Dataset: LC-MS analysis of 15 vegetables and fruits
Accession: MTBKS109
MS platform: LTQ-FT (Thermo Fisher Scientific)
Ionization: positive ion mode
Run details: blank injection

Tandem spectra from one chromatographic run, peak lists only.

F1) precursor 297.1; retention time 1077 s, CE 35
239.2 <2>; 253.1 <1>; 255.7 <2>; 265.2 <2>; 279.1 <6>; 281.0 <100>; 290.8 <1>

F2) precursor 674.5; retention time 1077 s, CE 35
353.1 <75>; 499.4 <100>; 617.5 <36>; 628.3 <46>; 656.4 <68>

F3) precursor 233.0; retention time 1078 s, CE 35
176.9 <3>; 191.8 <100>; 194.8 <1>; 209.8 <11>; 215.0 <3>; 218.0 <13>

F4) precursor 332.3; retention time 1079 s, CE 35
127.9 <3>; 136.9 <3>; 156.0 <2>; 190.1 <2>; 191.2 <2>; 193.2 <6>; 204.0 <4>; 214.1 <3>; 237.9 <3>; 256.1 <9>; 259.7 <3>; 287.1 <13>; 290.8 <18>; 295.9 <3>; 304.4 <3>; 313.9 <100>; 315.1 <9>; 317.2 <12>

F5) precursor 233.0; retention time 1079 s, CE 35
176.9 <2>; 191.7 <100>; 194.9 <2>; 209.8 <12>; 215.0 <5>; 217.9 <15>

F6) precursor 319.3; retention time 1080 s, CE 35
102.0 <6>; 103.0 <8>; 117.0 <9>; 121.0 <14>; 140.7 <17>; 160.9 <10>; 165.2 <8>; 179.0 <100>; 198.1 <6>; 227.3 <5>; 256.9 <11>; 259.1 <7>; 273.0 <8>; 277.7 <31>; 283.5 <9>; 291.9 <7>; 301.2 <29>; 302.0 <5>

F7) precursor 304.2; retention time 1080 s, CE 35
151.1 <5>; 188.8 <4>; 199.3 <5>; 222.1 <4>; 228.1 <6>; 236.0 <4>; 244.3 <6>; 258.2 <7>; 258.9 <5>; 260.8 <4>; 262.9 <73>; 263.8 <19>; 268.4 <4>; 274.0 <4>; 280.7 <24>; 286.1 <25>; 286.8 <100>; 292.4 <6>

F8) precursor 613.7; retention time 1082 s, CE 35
287.0 <9>; 305.4 <52>; 306.8 <85>; 307.6 <100>; 308.4 <38>; 309.4 <10>; 356.1 <12>; 357.0 <20>; 415.4 <17>; 455.2 <29>; 534.8 <13>; 560.4 <14>; 567.5 <29>; 568.7 <11>; 572.3 <45>; 595.8 <57>

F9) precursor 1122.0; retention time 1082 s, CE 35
555.1 <3>; 667.0 <5>; 746.0 <4>; 757.9 <7>; 765.8 <7>; 778.0 <19>; 779.0 <8>; 789.9 <4>; 858.0 <5>; 876.3 <3>; 878.0 <31>; 889.9 <50>; 891.0 <5>; 970.9 <3>; 990.0 <100>; 991.1 <21>; 1089.7 <5>; 1122.1 <55>

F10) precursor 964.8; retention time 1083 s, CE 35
467.2 <68>; 942.5 <62>; 964.6 <100>

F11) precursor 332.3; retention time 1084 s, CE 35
123.1 <6>; 141.1 <6>; 174.9 <10>; 197.0 <5>; 201.0 <7>; 207.2 <7>; 243.0 <7>; 250.7 <5>; 253.9 <7>; 255.0 <15>; 256.1 <17>; 287.2 <11>; 290.9 <19>; 304.2 <28>; 309.9 <16>; 313.9 <100>; 315.1 <27>; 317.3 <17>

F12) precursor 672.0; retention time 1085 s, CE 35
221.0 <47>; 285.8 <24>; 325.3 <25>; 411.5 <47>; 419.7 <48>; 454.9 <48>; 513.3 <18>; 531.3 <19>; 634.1 <28>; 651.9 <55>; 653.6 <80>; 666.1 <100>

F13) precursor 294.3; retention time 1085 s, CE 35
156.1 <1>; 169.0 <1>; 173.1 <2>; 238.0 <1>; 249.0 <100>; 249.8 <1>; 252.8 <7>; 253.9 <4>; 267.4 <2>; 270.7 <3>; 275.9 <8>

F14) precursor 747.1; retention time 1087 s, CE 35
368.6 <31>; 513.9 <22>; 530.3 <29>; 548.5 <26>; 561.4 <15>; 588.0 <32>; 686.4 <17>; 710.9 <21>; 716.5 <26>; 728.7 <20>; 729.6 <100>

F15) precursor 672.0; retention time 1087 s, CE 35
226.5 <55>; 265.4 <27>; 284.5 <42>; 309.4 <45>; 349.3 <13>; 353.4 <70>; 369.1 <27>; 455.3 <55>; 512.9 <23>; 613.1 <38>; 615.5 <100>; 626.1 <38>; 627.3 <21>; 643.5 <42>; 653.7 <95>; 655.4 <49>

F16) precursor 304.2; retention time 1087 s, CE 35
111.0 <5>; 134.9 <3>; 168.9 <4>; 187.2 <3>; 198.8 <15>; 218.4 <8>; 219.0 <4>; 223.3 <9>; 234.4 <3>; 246.4 <5>; 258.8 <11>; 262.8 <81>; 263.5 <11>; 268.3 <5>; 280.7 <18>; 286.1 <24>; 286.9 <100>; 289.8 <6>

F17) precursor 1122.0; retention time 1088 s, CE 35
567.1 <2>; 666.0 <5>; 678.1 <3>; 746.1 <3>; 757.9 <3>; 766.0 <2>; 767.1 <6>; 778.1 <12>; 779.2 <3>; 788.0 <2>; 858.1 <9>; 878.0 <27>; 878.9 <12>; 890.0 <36>; 969.9 <5>; 990.0 <100>; 991.0 <19>; 1122.0 <54>

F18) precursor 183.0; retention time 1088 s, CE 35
105.0 <2>; 141.9 <100>; 159.9 <1>; 164.9 <4>

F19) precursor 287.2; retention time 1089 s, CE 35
123.0 <7>; 124.9 <11>; 135.1 <12>; 163.0 <8>; 175.2 <11>; 188.9 <10>; 199.1 <21>; 213.1 <11>; 217.1 <11>; 223.1 <10>; 224.9 <9>; 243.2 <13>; 245.0 <9>; 245.8 <10>; 259.2 <13>; 269.2 <100>; 271.1 <20>; 273.1 <8>

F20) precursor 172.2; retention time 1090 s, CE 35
58.9 <1>; 59.6 <2>; 79.9 <2>; 88.9 <4>; 98.6 <2>; 111.1 <2>; 112.9 <1>; 115.8 <8>; 125.9 <5>; 130.9 <100>; 131.8 <3>; 144.0 <2>; 149.0 <5>; 153.9 <25>; 155.0 <5>

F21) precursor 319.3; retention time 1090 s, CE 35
117.0 <12>; 121.0 <5>; 133.0 <8>; 138.8 <5>; 141.1 <19>; 179.1 <100>; 199.0 <11>; 235.1 <11>; 257.1 <17>; 263.3 <5>; 270.7 <10>; 275.2 <7>; 277.8 <14>; 290.4 <8>; 299.0 <4>; 301.1 <68>; 302.1 <5>; 309.9 <9>

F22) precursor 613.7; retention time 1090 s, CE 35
267.1 <14>; 302.1 <10>; 306.3 <58>; 307.4 <100>; 308.1 <21>; 309.3 <24>; 338.5 <14>; 349.5 <22>; 361.1 <21>; 397.4 <9>; 415.5 <29>; 461.2 <9>; 524.2 <11>; 554.3 <13>; 570.3 <8>; 577.7 <8>; 595.4 <15>; 604.5 <14>

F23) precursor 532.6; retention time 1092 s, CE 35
280.4 <9>; 282.2 <100>; 282.9 <23>; 294.2 <6>; 324.1 <6>; 349.2 <5>; 368.4 <4>; 378.4 <4>; 428.7 <9>; 449.8 <5>; 471.5 <3>; 476.7 <7>; 491.4 <8>; 513.8 <10>; 515.2 <21>; 532.6 <31>

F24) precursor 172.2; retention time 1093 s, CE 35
57.0 <1>; 72.0 <1>; 89.0 <3>; 90.0 <4>; 101.5 <1>; 109.9 <1>; 111.1 <3>; 113.0 <1>; 115.9 <5>; 125.9 <4>; 130.8 <100>; 144.0 <3>; 145.1 <1>; 148.8 <2>; 154.0 <30>

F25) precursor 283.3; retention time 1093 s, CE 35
88.8 <15>; 94.9 <12>; 132.9 <30>; 149.0 <8>; 170.9 <12>; 171.8 <10>; 177.0 <29>; 191.1 <8>; 199.1 <9>; 213.1 <11>; 237.2 <9>; 241.1 <41>; 247.2 <38>; 250.8 <7>; 265.1 <100>; 266.0 <9>; 266.9 <56>; 268.0 <11>

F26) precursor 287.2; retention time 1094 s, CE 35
109.0 <8>; 123.1 <9>; 135.1 <9>; 149.1 <8>; 163.1 <16>; 177.2 <17>; 199.2 <27>; 213.5 <11>; 217.1 <8>; 224.9 <26>; 227.1 <12>; 229.3 <8>; 231.0 <12>; 241.2 <11>; 245.8 <13>; 259.2 <12>; 269.1 <100>; 270.9 <12>

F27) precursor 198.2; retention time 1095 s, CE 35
68.8 <53>; 71.9 <18>; 79.0 <22>; 80.9 <59>; 83.0 <84>; 85.9 <21>; 92.9 <49>; 94.9 <39>; 96.9 <100>; 99.9 <38>; 107.0 <59>; 108.9 <30>; 111.0 <50>; 113.9 <26>; 121.0 <76>; 125.0 <24>; 128.0 <41>; 180.0 <21>

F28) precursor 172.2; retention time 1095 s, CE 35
59.7 <1>; 71.9 <3>; 88.8 <5>; 90.0 <4>; 100.9 <1>; 112.9 <3>; 115.8 <6>; 125.9 <4>; 130.8 <100>; 141.8 <2>; 144.0 <1>; 148.9 <3>; 153.9 <37>; 154.9 <5>; 162.9 <1>; 172.0 <1>

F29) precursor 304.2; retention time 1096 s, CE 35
100.0 <6>; 104.9 <3>; 188.2 <6>; 199.0 <8>; 207.1 <7>; 216.1 <5>; 227.5 <11>; 243.8 <5>; 244.6 <3>; 258.6 <7>; 259.3 <13>; 262.8 <100>; 263.7 <35>; 275.9 <11>; 280.7 <52>; 285.9 <27>; 286.8 <96>; 288.5 <4>

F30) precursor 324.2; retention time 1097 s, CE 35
212.1 <3>; 268.1 <100>; 279.0 <1>

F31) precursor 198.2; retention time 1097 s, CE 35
68.9 <57>; 78.8 <30>; 81.0 <56>; 82.9 <100>; 85.9 <31>; 92.9 <62>; 94.9 <66>; 96.9 <93>; 99.9 <48>; 107.0 <63>; 110.9 <46>; 113.9 <44>; 121.0 <59>; 125.0 <30>; 128.0 <23>; 135.0 <26>; 156.0 <27>; 180.0 <28>

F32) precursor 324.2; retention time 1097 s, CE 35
211.9 <3>; 213.1 <4>; 268.1 <36>; 269.2 <100>; 270.1 <1>; 307.1 <4>; 308.3 <2>

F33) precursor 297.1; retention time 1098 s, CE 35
195.0 <1>; 238.3 <1>; 239.2 <3>; 251.2 <1>; 255.2 <2>; 255.9 <1>; 273.8 <1>; 279.2 <16>; 281.0 <100>

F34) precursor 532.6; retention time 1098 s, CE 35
225.2 <8>; 282.2 <100>; 283.3 <17>; 284.6 <13>; 390.8 <7>; 401.6 <3>; 486.8 <2>; 489.6 <2>; 491.0 <12>; 491.8 <2>; 496.0 <5>; 496.7 <5>; 501.9 <3>; 513.7 <3>; 514.9 <39>; 532.7 <43>

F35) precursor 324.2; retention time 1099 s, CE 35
212.0 <3>; 268.1 <100>; 279.1 <1>

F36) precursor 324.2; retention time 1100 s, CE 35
212.0 <2>; 213.1 <3>; 253.1 <1>; 268.1 <33>; 269.1 <100>; 270.3 <1>; 283.1 <1>; 284.0 <1>; 307.1 <4>; 308.5 <2>

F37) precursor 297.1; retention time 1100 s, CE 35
239.0 <3>; 255.9 <2>; 265.1 <1>; 279.1 <11>; 281.0 <100>

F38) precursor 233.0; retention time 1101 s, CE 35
176.9 <3>; 191.8 <100>; 194.9 <1>; 209.7 <12>; 215.1 <3>; 217.9 <13>

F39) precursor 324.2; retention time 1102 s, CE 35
212.0 <3>; 268.1 <100>; 279.1 <1>

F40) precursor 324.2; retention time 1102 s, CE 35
212.1 <3>; 213.0 <2>; 268.1 <33>; 269.1 <100>; 280.0 <2>; 283.9 <1>; 307.0 <3>; 308.3 <4>

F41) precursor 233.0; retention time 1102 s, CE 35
176.8 <4>; 191.7 <100>; 194.9 <2>; 209.8 <12>; 215.1 <3>; 217.9 <11>

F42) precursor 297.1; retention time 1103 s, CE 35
212.8 <1>; 239.1 <1>; 255.8 <2>; 279.1 <9>; 281.0 <100>

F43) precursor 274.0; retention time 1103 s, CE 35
104.9 <20>; 109.0 <30>; 121.0 <30>; 122.8 <21>; 133.0 <21>; 135.0 <22>; 149.0 <78>; 150.1 <22>; 163.0 <31>; 175.0 <18>; 177.0 <54>; 189.1 <52>; 203.1 <52>; 217.3 <43>; 232.7 <89>; 255.2 <84>; 256.1 <100>; 258.1 <24>

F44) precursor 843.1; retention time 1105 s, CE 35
712.1 <100>; 738.4 <57>; 754.8 <36>; 824.5 <67>

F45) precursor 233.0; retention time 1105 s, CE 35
176.8 <4>; 191.8 <100>; 194.9 <2>; 209.7 <17>; 215.0 <5>; 217.9 <12>

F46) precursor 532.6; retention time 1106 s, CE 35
196.1 <4>; 224.4 <6>; 281.2 <4>; 282.3 <100>; 283.4 <11>; 386.3 <12>; 395.1 <5>; 408.9 <4>; 432.6 <5>; 485.8 <12>; 487.1 <26>; 489.8 <5>; 491.5 <5>; 495.7 <12>; 497.0 <4>; 515.3 <32>; 517.7 <4>; 532.7 <6>

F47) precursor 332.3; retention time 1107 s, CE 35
110.9 <7>; 139.2 <11>; 179.1 <8>; 219.3 <7>; 227.1 <7>; 250.3 <6>; 251.2 <5>; 255.1 <17>; 256.0 <13>; 270.0 <18>; 285.9 <15>; 287.0 <7>; 290.9 <61>; 296.2 <6>; 304.0 <18>; 308.0 <6>; 313.9 <100>; 315.4 <9>

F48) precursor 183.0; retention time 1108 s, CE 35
104.9 <2>; 141.8 <100>; 159.8 <2>; 164.9 <5>

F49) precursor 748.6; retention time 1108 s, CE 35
282.5 <55>; 496.1 <39>; 607.5 <39>; 641.3 <66>; 711.3 <19>; 712.6 <21>; 733.7 <22>; 748.5 <100>

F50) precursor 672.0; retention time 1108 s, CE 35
294.9 <67>; 309.2 <54>; 396.7 <52>; 407.4 <81>; 415.2 <20>; 427.4 <39>; 433.4 <31>; 437.8 <47>; 455.2 <63>; 473.3 <100>; 569.3 <49>; 625.7 <51>; 630.6 <26>; 633.7 <24>; 647.9 <38>; 653.2 <63>; 654.4 <62>

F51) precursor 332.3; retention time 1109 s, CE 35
164.8 <9>; 197.5 <3>; 207.3 <10>; 234.0 <6>; 239.0 <5>; 254.9 <12>; 256.2 <12>; 265.0 <4>; 285.9 <16>; 286.6 <4>; 287.2 <13>; 291.0 <11>; 295.9 <23>; 305.6 <11>; 309.0 <5>; 314.1 <100>; 315.2 <9>; 316.9 <3>

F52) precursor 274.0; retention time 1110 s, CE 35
133.2 <21>; 135.2 <21>; 149.0 <100>; 163.2 <37>; 173.3 <33>; 175.2 <18>; 188.9 <31>; 191.1 <19>; 203.2 <58>; 217.0 <54>; 217.9 <37>; 229.0 <26>; 231.3 <39>; 232.3 <25>; 245.3 <19>; 255.0 <19>; 255.6 <77>; 256.3 <60>

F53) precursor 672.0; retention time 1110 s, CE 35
328.8 <30>; 337.6 <29>; 459.0 <27>; 463.0 <11>; 488.8 <10>; 513.4 <50>; 611.5 <19>; 616.6 <22>; 625.9 <37>; 643.2 <17>; 647.5 <15>; 653.0 <60>; 654.2 <100>; 661.9 <21>; 671.8 <25>

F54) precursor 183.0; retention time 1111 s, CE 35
104.9 <3>; 141.8 <100>; 159.7 <1>; 165.0 <4>

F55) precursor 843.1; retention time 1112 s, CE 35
255.1 <24>; 673.8 <40>; 827.0 <89>; 843.1 <100>

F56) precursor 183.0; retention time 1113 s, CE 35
104.9 <2>; 141.8 <100>; 159.6 <1>; 164.9 <4>

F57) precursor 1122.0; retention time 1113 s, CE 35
534.9 <3>; 667.0 <6>; 678.1 <5>; 765.9 <4>; 766.9 <3>; 777.9 <7>; 790.0 <7>; 858.2 <4>; 878.1 <26>; 879.4 <7>; 890.0 <29>; 891.1 <3>; 969.9 <3>; 971.0 <3>; 990.0 <100>; 991.1 <6>; 1103.9 <3>; 1122.0 <24>

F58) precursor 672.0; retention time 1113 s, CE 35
221.1 <54>; 308.9 <32>; 365.5 <100>; 403.7 <64>; 415.5 <79>; 419.1 <47>; 440.9 <80>; 455.2 <47>; 473.4 <46>; 478.5 <21>; 513.0 <45>; 555.9 <60>; 610.0 <96>; 613.1 <59>; 626.6 <56>; 630.7 <33>; 633.6 <47>; 671.7 <21>

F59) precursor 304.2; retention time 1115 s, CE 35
136.8 <4>; 145.0 <6>; 166.1 <9>; 189.6 <4>; 191.2 <4>; 224.0 <14>; 227.7 <7>; 247.3 <7>; 258.9 <13>; 261.1 <4>; 262.9 <54>; 264.0 <12>; 277.1 <5>; 280.8 <6>; 283.4 <14>; 284.2 <12>; 286.1 <41>; 286.8 <100>

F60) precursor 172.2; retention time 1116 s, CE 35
71.8 <1>; 72.8 <1>; 82.8 <2>; 87.7 <2>; 88.9 <6>; 89.9 <1>; 116.0 <8>; 125.9 <11>; 126.9 <2>; 128.0 <2>; 130.8 <100>; 139.8 <2>; 144.1 <2>; 148.9 <1>; 151.2 <4>; 152.1 <2>; 154.0 <51>; 154.9 <6>
